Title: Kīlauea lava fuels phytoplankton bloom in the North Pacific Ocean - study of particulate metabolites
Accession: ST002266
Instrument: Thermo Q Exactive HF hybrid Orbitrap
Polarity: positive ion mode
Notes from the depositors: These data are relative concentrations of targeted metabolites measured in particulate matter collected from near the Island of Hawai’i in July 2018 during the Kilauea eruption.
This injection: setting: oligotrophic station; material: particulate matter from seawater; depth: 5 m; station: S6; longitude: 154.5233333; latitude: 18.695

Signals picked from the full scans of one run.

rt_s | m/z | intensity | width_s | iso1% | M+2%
715 | 448.3636 | 7.1e4 | 3 | 28 | -
715 | 409.3137 | 5.3e4 | 3 | - | -
715 | 340.3212 | 7.4e4 | 3 | 33 | -
716 | 111.0206 | 3.9e5 | 2 | - | -
716 | 282.2793 | 2.8e5 | 3 | 19 | -
717 | 111.5213 | 3.4e4 | 8 | - | -
717 | 111.0206 | 3.8e5 | 2 | - | -
718 | 95.0496 | 6.9e4 | 1 | - | -
719 | 122.5366 | 3.2e4 | 10 | - | -
719 | 199.9881 | 4.0e5 | 2 | - | -
719 | 124.0413 | 8.7e4 | 8 | - | -
719 | 222.6065 | 5.0e4 | 10 | - | -
719 | 111.5380 | 3.7e4 | 5 | - | -
720 | 91.0296 | 1.3e5 | 167 | - | -
720 | 565.4678 | 3.8e4 | 4 | - | -
721 | 111.0206 | 4.0e5 | 4 | - | -
722 | 95.0496 | 6.8e4 | 4 | - | -
723 | 122.5374 | 3.7e4 | 10 | - | -
723 | 199.9881 | 4.1e5 | 4 | - | -
724 | 111.0205 | 4.4e5 | 2 | - | -
724 | 156.9907 | 1.5e5 | 10 | - | -
724 | 125.0381 | 1.0e5 | 118 | - | -
724 | 111.5222 | 3.9e4 | 7 | - | -
725 | 131.0350 | 3.6e4 | 5 | - | -
725 | 111.0206 | 4.7e5 | 6 | - | -
725 | 535.8388 | 1.5e5 | 2 | - | -
725 | 494.8119 | 1.3e5 | 2 | - | -
725 | 228.9331 | 1.1e5 | 2 | - | -
725 | 190.9827 | 9.9e4 | 1 | - | -
725 | 170.4693 | 9.6e4 | 1 | - | -
725 | 541.7952 | 7.6e4 | 2 | - | -
725 | 531.8444 | 5.9e4 | 1 | - | -
725 | 508.8283 | 5.6e4 | 2 | - | -
725 | 533.8430 | 3.1e4 | 2 | - | -
725 | 303.8839 | 1.6e5 | 2 | - | -
726 | 102.0918 | 9.4e4 | 9 | - | -
726 | 102.0426 | 3.7e4 | 8 | - | -
726 | 111.5380 | 3.3e4 | 4 | - | -
726 | 103.9559 | 2.3e5 | 12 | - | -
726 | 102.0412 | 5.9e4 | 14 | - | -
726 | 144.9680 | 4.4e4 | 11 | - | -
727 | 222.6076 | 4.5e4 | 5 | - | -
727 | 359.3157 | 2.5e5 | 3 | 24 | -
727 | 260.6749 | 2.1e5 | 3 | 28 | -
727 | 341.3051 | 1.2e5 | 3 | 33 | -
727 | 443.2683 | 7.6e4 | 3 | 26 | -
727 | 267.2683 | 3.4e4 | 3 | - | -
727 | 381.2977 | 3.2e4 | 3 | - | -
728 | 240.1616 | 1.2e5 | 3 | 34 | -
728 | 486.2428 | 4.2e4 | 3 | - | -
729 | 188.5634 | 9.2e4 | 6 | - | -
729 | 95.0496 | 7.0e4 | 4 | - | -
729 | 111.5379 | 3.5e4 | 1 | - | -
730 | 131.0350 | 3.9e4 | 5 | - | -
731 | 199.9880 | 3.9e5 | 2 | - | -
731 | 209.0768 | 6.8e4 | 29 | - | -
731 | 111.5219 | 4.3e4 | 6 | - | -
731 | 111.5379 | 3.5e4 | 5 | - | -
731 | 117.0282 | 3.2e4 | 36 | - | -
732 | 122.5577 | 3.3e4 | 5 | - | -
732 | 188.5634 | 9.5e4 | 3 | - | -
732 | 390.3134 | 3.9e4 | 3 | - | -
732 | 95.0496 | 7.4e4 | 3 | - | -
732 | 197.0202 | 5.1e4 | 22 | - | -
733 | 428.3373 | 5.8e4 | 3 | - | -
734 | 199.9880 | 3.9e5 | 3 | - | -
735 | 535.8388 | 1.9e5 | 2 | - | -
735 | 156.9907 | 1.8e5 | 15 | - | -
735 | 494.8119 | 1.8e5 | 2 | - | -
735 | 541.7952 | 1.3e5 | 2 | - | -
735 | 228.9331 | 9.5e4 | 2 | - | -
735 | 188.5634 | 8.6e4 | 1 | - | -
735 | 190.9827 | 7.3e4 | 2 | - | -
735 | 531.8444 | 5.3e4 | 1 | - | -
735 | 174.9568 | 3.3e4 | 54 | - | -
735 | 508.8281 | 3.2e4 | 2 | - | -
735 | 111.5379 | 3.1e4 | 4 | - | -
736 | 102.0412 | 6.4e4 | 5 | - | -
736 | 144.9936 | 5.2e4 | 3 | - | -
736 | 122.5562 | 4.8e4 | 3 | - | -
736 | 197.0201 | 4.6e4 | 4 | - | -
736 | 328.8371 | 6.0e4 | 69 | - | -
736 | 222.6080 | 4.5e4 | 2 | - | -
738 | 201.0109 | 5.7e4 | 214 | - | -
739 | 132.0353 | 6.3e4 | 11 | - | -
739 | 218.1572 | 3.3e4 | 51 | - | -
739 | 111.0206 | 8.3e5 | 24 | - | -
739 | 123.0406 | 7.1e5 | 73 | - | -
739 | 131.5336 | 6.6e5 | 29 | - | -
739 | 535.8388 | 2.7e5 | 1 | - | -
739 | 494.8121 | 2.4e5 | 2 | - | -
739 | 303.8839 | 2.3e5 | 2 | - | -
739 | 132.5313 | 2.3e5 | 10 | - | -
739 | 170.4694 | 2.1e5 | 2 | - | -
739 | 228.9332 | 1.4e5 | 1 | - | -
739 | 181.0144 | 1.3e5 | 196 | - | -
739 | 215.9833 | 1.2e5 | 15 | - | -
739 | 190.9826 | 1.1e5 | 2 | - | -
739 | 188.5635 | 1.1e5 | 30 | - | -
739 | 141.9836 | 7.6e4 | 7 | - | -
739 | 102.0273 | 6.1e4 | 10 | - | -
739 | 183.0099 | 6.0e4 | 20 | - | -
739 | 207.0176 | 5.8e4 | 9 | - | -
739 | 111.5222 | 5.5e4 | 10 | - | -
739 | 113.5176 | 5.3e4 | 7 | - | -
739 | 146.5186 | 4.7e4 | 4 | - | -
739 | 218.9747 | 3.8e4 | 10 | - | -
739 | 144.9705 | 5.2e4 | 3 | - | -
739 | 122.5383 | 4.9e4 | 3 | - | -
741 | 102.0414 | 5.3e4 | 6 | - | -
741 | 144.9943 | 4.3e4 | 4 | - | -
741 | 111.5380 | 3.3e4 | 4 | - | -
741 | 224.9714 | 5.1e4 | 216 | - | -
741 | 103.9559 | 2.2e5 | 16 | - | -
742 | 197.0202 | 5.0e4 | 16 | - | -
742 | 144.9680 | 3.2e4 | 9 | - | -
742 | 95.0496 | 8.7e4 | 32 | - | -
743 | 284.2949 | 2.4e5 | 3 | 21 | -
743 | 169.0088 | 4.1e4 | 110 | - | -
744 | 122.5576 | 4.2e4 | 5 | - | -
744 | 111.5380 | 3.3e4 | 4 | - | -
745 | 199.9881 | 3.9e5 | 1 | - | -
745 | 102.0917 | 9.9e4 | 20 | - | -
746 | 214.9862 | 5.9e4 | 52 | - | -
746 | 394.8276 | 4.1e4 | 75 | - | -
746 | 111.5378 | 3.3e4 | 3 | - | -
746 | 156.9907 | 1.2e5 | 5 | - | -
746 | 131.0351 | 4.6e4 | 7 | - | -
746 | 122.5382 | 3.2e4 | 3 | - | -
747 | 102.0410 | 4.8e4 | 3 | - | -
747 | 222.6081 | 4.1e4 | 4 | - | -
747 | 199.0139 | 1.4e5 | 432 | - | -
747 | 124.0871 | 2.8e5 | 141 | - | -
749 | 111.5381 | 4.8e4 | 4 | - | -
750 | 214.9862 | 5.8e4 | 111 | - | -
751 | 222.6082 | 3.9e4 | 3 | - | -
752 | 199.9881 | 3.4e5 | 5 | 7 | -
752 | 102.0274 | 4.7e4 | 6 | - | -
753 | 310.3105 | 4.6e4 | 4 | - | -
754 | 102.0917 | 9.9e4 | 9 | - | -
754 | 199.9880 | 3.4e5 | 3 | - | -
754 | 156.9907 | 1.1e5 | 15 | - | -
754 | 124.0412 | 7.6e4 | 6 | - | -
755 | 222.6062 | 4.7e4 | 2 | - | -
755 | 111.0206 | 3.6e5 | 3 | - | -
755 | 114.0174 | 3.3e4 | 23 | - | -
756 | 228.1958 | 4.1e4 | 4 | - | -
757 | 102.0424 | 3.3e4 | 6 | - | -
757 | 199.9880 | 3.3e5 | 2 | - | -
757 | 222.6078 | 4.3e4 | 9 | - | -
758 | 111.0206 | 3.4e5 | 4 | - | -
758 | 197.0201 | 4.8e4 | 7 | - | -
758 | 111.5222 | 3.9e4 | 8 | - | -
759 | 102.0274 | 5.2e4 | 5 | - | -
759 | 131.0351 | 4.2e4 | 6 | - | -
760 | 199.9880 | 3.2e5 | 3 | 7 | -
760 | 102.0917 | 8.7e4 | 3 | - | -
760 | 122.5568 | 3.3e4 | 7 | - | -
762 | 111.0206 | 3.7e5 | 6 | - | -
762 | 297.2789 | 1.1e5 | 3 | 23 | -
762 | 545.3115 | 9.9e4 | 3 | 34 | -
762 | 360.3109 | 3.2e4 | 3 | - | -
762 | 674.4630 | 4.2e5 | 2 | 42 | 10
762 | 657.4364 | 8.9e4 | 2 | 40 | -
762 | 143.5621 | 4.5e4 | 21 | - | -
762 | 489.2487 | 4.3e4 | 3 | - | -
762 | 679.4183 | 4.0e4 | 3 | - | -
762 | 323.1854 | 3.7e4 | 2 | - | -
762 | 601.3738 | 5.0e4 | 2 | 40 | -
763 | 105.0451 | 1.1e5 | 162 | - | -
763 | 392.8303 | 3.7e4 | 61 | - | -
763 | 131.0350 | 3.5e4 | 3 | - | -
764 | 244.1908 | 3.7e4 | 3 | - | -
764 | 228.1959 | 1.0e5 | 3 | - | -
764 | 102.0275 | 4.5e4 | 2 | - | -
764 | 226.1802 | 3.9e4 | 3 | - | -
764 | 384.3473 | 2.8e5 | 3 | 23 | -
764 | 338.3418 | 2.3e5 | 3 | 24 | -
764 | 124.0413 | 6.4e4 | 16 | - | -
765 | 199.9880 | 2.9e5 | 3 | - | -
765 | 111.5380 | 4.0e4 | 7 | - | -
765 | 197.0202 | 3.7e4 | 10 | - | -
766 | 104.0307 | 3.2e5 | 39 | - | -
767 | 103.9559 | 2.2e5 | 22 | - | -
767 | 199.9880 | 2.9e5 | 1 | - | -
767 | 131.0350 | 4.1e4 | 5 | - | -
768 | 102.0273 | 3.8e4 | 2 | - | -
768 | 111.0206 | 3.9e5 | 6 | - | -
769 | 340.8155 | 4.6e4 | 213 | - | -
769 | 131.0350 | 3.2e4 | 3 | - | -
771 | 197.0202 | 4.8e4 | 9 | - | -
772 | 111.0204 | 3.3e5 | 1 | - | -
772 | 474.3137 | 1.0e5 | 3 | 32 | -
772 | 102.0416 | 4.0e4 | 7 | - | -
772 | 144.9953 | 4.0e4 | 5 | - | -
772 | 122.5572 | 3.4e4 | 6 | - | -
773 | 91.0296 | 1.4e5 | 52 | - | -
774 | 111.0206 | 3.6e5 | 5 | - | -
774 | 131.0351 | 4.4e4 | 4 | - | -
775 | 111.5380 | 4.4e4 | 6 | - | -
775 | 156.9907 | 1.1e5 | 21 | - | -
775 | 124.0413 | 6.7e4 | 9 | - | -
775 | 122.5373 | 3.3e4 | 13 | - | -
775 | 197.9927 | 3.2e4 | 12 | - | -
776 | 188.5635 | 8.7e4 | 12 | - | -
776 | 111.5218 | 3.8e4 | 2 | - | -
776 | 103.9559 | 2.2e5 | 6 | - | -
776 | 212.9859 | 3.5e4 | 71 | - | -
776 | 199.9881 | 3.2e5 | 16 | - | -
776 | 371.3158 | 5.3e4 | 3 | - | -
777 | 95.0496 | 6.9e4 | 19 | - | -
777 | 131.0350 | 3.5e4 | 7 | - | -
777 | 102.0918 | 1.0e5 | 34 | - | -
778 | 222.6060 | 4.5e4 | 3 | - | -
779 | 102.0264 | 3.7e4 | 8 | - | -
780 | 214.9426 | 3.5e5 | 413 | - | -
780 | 103.9559 | 2.1e5 | 2 | - | -
780 | 98.5125 | 2.0e5 | 64 | - | -
781 | 188.5635 | 9.4e4 | 12 | - | -
781 | 144.9683 | 3.6e4 | 12 | - | -
781 | 111.5380 | 3.8e4 | 3 | - | -
782 | 111.0206 | 3.8e5 | 8 | - | -
783 | 111.5380 | 3.4e4 | 6 | - | -
784 | 131.0351 | 4.2e4 | 2 | - | -
784 | 222.6080 | 4.3e4 | 6 | - | -
785 | 103.9559 | 2.2e5 | 21 | - | -
785 | 214.9832 | 3.2e4 | 14 | - | -
786 | 197.0202 | 4.1e4 | 6 | - | -
786 | 111.5218 | 3.9e4 | 8 | - | -
787 | 391.2844 | 4.3e5 | 3 | 27 | -
787 | 144.9942 | 4.3e4 | 3 | - | -
787 | 222.6066 | 4.4e4 | 12 | - | -
787 | 131.0351 | 3.6e4 | 6 | - | -
788 | 156.9907 | 9.4e4 | 13 | - | -
788 | 111.0206 | 3.7e5 | 6 | - | -
788 | 111.5411 | 1.7e5 | 4 | - | -
788 | 111.5380 | 3.4e4 | 7 | - | -
789 | 143.0605 | 2.7e5 | 391 | - | -
790 | 124.0427 | 5.5e4 | 2 | - | -
790 | 197.0201 | 3.2e4 | 3 | - | -
792 | 222.6080 | 3.7e4 | 8 | - | -
792 | 111.5222 | 3.7e4 | 13 | - | -
792 | 102.0271 | 3.5e4 | 8 | - | -
792 | 111.0206 | 3.5e5 | 5 | - | -
793 | 131.0350 | 3.6e4 | 2 | - | -
793 | 188.5634 | 7.1e4 | 16 | - | -
795 | 197.0201 | 3.5e4 | 2 | - | -
795 | 144.9950 | 3.5e4 | 3 | - | -
795 | 131.0351 | 3.3e4 | 5 | - | -
796 | 111.5411 | 1.7e5 | 66 | - | -
797 | 111.0206 | 3.3e5 | 2 | - | -
800 | 111.0206 | 3.6e5 | 8 | - | -
801 | 122.5564 | 3.5e4 | 12 | - | -
801 | 144.9935 | 4.7e4 | 6 | - | -
801 | 102.0411 | 4.2e4 | 10 | - | -
801 | 197.0201 | 4.1e4 | 11 | - | -
801 | 91.0296 | 1.4e5 | 5 | - | -
802 | 199.9881 | 2.8e5 | 66 | 8 | -
802 | 205.0172 | 1.7e5 | 271 | - | -
804 | 131.0350 | 4.0e4 | 6 | - | -
807 | 111.0206 | 3.5e5 | 3 | - | -
807 | 91.0296 | 1.5e5 | 4 | - | -
807 | 216.0963 | 7.7e4 | 29 | - | -
807 | 95.0496 | 6.3e4 | 21 | - | -
807 | 222.6061 | 4.3e4 | 4 | - | -
807 | 144.9965 | 3.6e4 | 15 | - | -
808 | 188.5634 | 9.8e4 | 11 | - | -
808 | 95.0496 | 7.4e4 | 10 | - | -
808 | 131.0351 | 3.8e4 | 5 | - | -
808 | 156.9907 | 1.0e5 | 74 | - | -
810 | 419.3157 | 4.1e4 | 8 | - | -
810 | 102.0409 | 4.0e4 | 21 | - | -
810 | 131.0350 | 3.7e4 | 2 | - | -
810 | 122.5576 | 3.4e4 | 7 | - | -
810 | 111.0206 | 3.4e5 | 3 | - | -
811 | 235.8689 | 6.4e4 | 209 | - | -
811 | 111.5380 | 3.8e4 | 7 | - | -
812 | 222.6065 | 4.4e4 | 14 | - | -
812 | 104.0307 | 2.8e5 | 61 | - | -
812 | 102.0273 | 3.9e4 | 7 | - | -
812 | 197.0201 | 3.4e4 | 5 | - | -
812 | 218.1571 | 3.1e4 | 53 | - | -
813 | 111.0206 | 3.5e5 | 4 | - | -
813 | 216.0952 | 6.5e4 | 8 | - | -
813 | 111.5221 | 3.5e4 | 9 | - | -
813 | 197.0201 | 3.2e4 | 3 | - | -
815 | 131.0350 | 3.7e4 | 12 | - | -
817 | 222.6081 | 3.8e4 | 4 | - | -
817 | 218.9367 | 4.5e4 | 220 | - | -
818 | 104.0373 | 5.7e4 | 357 | - | -
818 | 111.0206 | 3.4e5 | 5 | - | -
818 | 310.8625 | 3.4e4 | 42 | - | -
819 | 111.5215 | 3.3e4 | 3 | - | -
819 | 216.9397 | 2.5e5 | 402 | - | -
819 | 216.0963 | 6.7e4 | 31 | - | -
820 | 188.5634 | 7.1e4 | 15 | - | -
820 | 144.9932 | 4.8e4 | 2 | - | -
820 | 91.0296 | 1.4e5 | 19 | - | -
822 | 111.0206 | 3.4e5 | 4 | - | -
822 | 95.0496 | 6.0e4 | 10 | - | -
823 | 95.0609 | 7.1e4 | 342 | - | -
824 | 103.9559 | 2.4e5 | 49 | - | -
824 | 111.5221 | 3.4e4 | 4 | - | -
826 | 144.9934 | 4.8e4 | 4 | - | -
827 | 494.3197 | 8.2e4 | 3 | - | -
828 | 477.2931 | 9.5e4 | 3 | 39 | -
828 | 197.0200 | 3.2e4 | 3 | - | -
829 | 94.5460 | 1.7e5 | 47 | - | -
830 | 111.5220 | 3.4e4 | 6 | - | -
830 | 222.6068 | 4.0e4 | 19 | - | -
832 | 91.0296 | 1.4e5 | 6 | - | -
833 | 95.0496 | 5.2e4 | 6 | - | -
833 | 144.9704 | 4.6e4 | 4 | - | -
834 | 531.4082 | 8.2e4 | 3 | 30 | -
834 | 95.0496 | 5.3e4 | 19 | - | -
834 | 144.9936 | 4.1e4 | 2 | - | -
835 | 231.8748 | 2.1e5 | 330 | - | -
835 | 132.0352 | 3.6e4 | 18 | - | -
836 | 111.0205 | 3.3e5 | 5 | - | -
836 | 188.5635 | 5.9e4 | 13 | - | -
837 | 293.8274 | 6.3e4 | 193 | - | -
838 | 91.0296 | 1.3e5 | 5 | - | -
838 | 144.9934 | 4.2e4 | 2 | - | -
838 | 222.6077 | 3.5e4 | 5 | - | -
839 | 111.5222 | 3.2e4 | 7 | - | -
839 | 289.8333 | 9.0e4 | 261 | - | -
839 | 144.9707 | 4.6e4 | 2 | - | -
839 | 102.0276 | 3.2e4 | 4 | - | -
841 | 351.7860 | 3.3e4 | 13 | - | -
842 | 105.0451 | 1.2e5 | 65 | - | -
843 | 509.5046 | 7.4e4 | 4 | 37 | -
843 | 670.4678 | 4.1e4 | 2 | - | -
843 | 233.8718 | 1.9e5 | 367 | - | -
843 | 144.9679 | 3.9e4 | 29 | - | -
844 | 91.0296 | 1.3e5 | 4 | - | -
845 | 111.0206 | 2.8e5 | 3 | - | -
846 | 111.0205 | 3.0e5 | 1 | - | -
846 | 91.0296 | 1.3e5 | 5 | - | -
848 | 111.0206 | 2.9e5 | 3 | - | -
848 | 216.0946 | 4.9e4 | 15 | - | -
848 | 222.6067 | 3.5e4 | 6 | - | -
851 | 537.5358 | 6.1e4 | 15 | - | -
852 | 111.0206 | 3.3e5 | 3 | - | -
852 | 91.0296 | 1.4e5 | 4 | - | -
853 | 131.0351 | 3.5e4 | 30 | - | -
854 | 103.9559 | 2.2e5 | 3 | - | -
855 | 111.0205 | 3.3e5 | 5 | - | -
855 | 144.9703 | 4.4e4 | 4 | - | -
855 | 102.0411 | 3.9e4 | 19 | - | -
855 | 122.5561 | 3.5e4 | 8 | - | -
857 | 536.1658 | 2.4e5 | 3 | 37 | 24
857 | 91.0296 | 1.3e5 | 2 | - | -
858 | 144.9934 | 4.9e4 | 3 | - | -
860 | 222.6079 | 3.3e4 | 5 | - | -
861 | 144.9708 | 4.6e4 | 2 | - | -
861 | 91.0296 | 1.4e5 | 3 | - | -
862 | 95.0496 | 3.9e4 | 20 | - | -
864 | 111.0206 | 3.2e5 | 6 | - | -
864 | 698.4995 | 4.1e4 | 3 | - | -
866 | 111.0206 | 2.9e5 | 3 | - | -
866 | 559.5177 | 1.1e5 | 3 | 48 | -
866 | 582.5936 | 7.3e4 | 4 | 49 | -
866 | 111.5219 | 3.3e4 | 3 | - | -
867 | 114.5587 | 2.0e5 | 390 | - | -
867 | 547.3997 | 4.5e4 | 3 | - | -
868 | 105.0451 | 1.1e5 | 6 | - | -
868 | 144.9950 | 4.7e4 | 6 | - | -
868 | 144.9680 | 4.4e4 | 17 | - | -
872 | 91.0296 | 1.3e5 | 4 | - | -
872 | 565.5671 | 5.3e4 | 18 | - | -
873 | 124.0436 | 3.7e4 | 9 | - | -
873 | 105.0451 | 1.3e5 | 7 | - | -
873 | 308.7626 | 4.9e4 | 175 | - | -
875 | 91.0296 | 1.4e5 | 2 | - | -
877 | 310.7597 | 3.3e4 | 106 | - | -
878 | 520.4365 | 6.9e4 | 3 | 50 | -
878 | 132.0353 | 4.2e4 | 79 | - | -
879 | 111.0205 | 3.0e5 | 12 | - | -
880 | 91.0296 | 1.3e5 | 2 | - | -
880 | 512.5043 | 7.1e4 | 5 | 40 | -
880 | 144.9701 | 5.8e4 | 4 | - | -
880 | 144.9936 | 5.0e4 | 6 | - | -
881 | 95.0496 | 3.9e4 | 6 | - | -
881 | 216.0964 | 6.4e4 | 37 | - | -
882 | 105.0451 | 1.1e5 | 6 | - | -
882 | 144.9707 | 4.2e4 | 3 | - | -
882 | 111.0206 | 3.2e5 | 6 | - | -
882 | 222.6072 | 3.5e4 | 9 | - | -
885 | 91.0296 | 1.3e5 | 5 | - | -
885 | 610.1845 | 6.7e4 | 3 | 53 | -
885 | 347.7920 | 3.2e4 | 82 | - | -
886 | 349.7891 | 4.3e4 | 140 | - | -
886 | 91.0296 | 1.3e5 | 4 | - | -
887 | 216.0962 | 5.9e4 | 16 | - | -
887 | 610.6248 | 6.8e4 | 5 | - | -
887 | 587.5488 | 8.6e4 | 5 | 44 | -
888 | 105.0451 | 1.2e5 | 19 | - | -
889 | 144.9944 | 4.8e4 | 2 | - | -
891 | 111.0205 | 2.9e5 | 6 | - | -
891 | 291.8304 | 1.1e5 | 225 | - | -
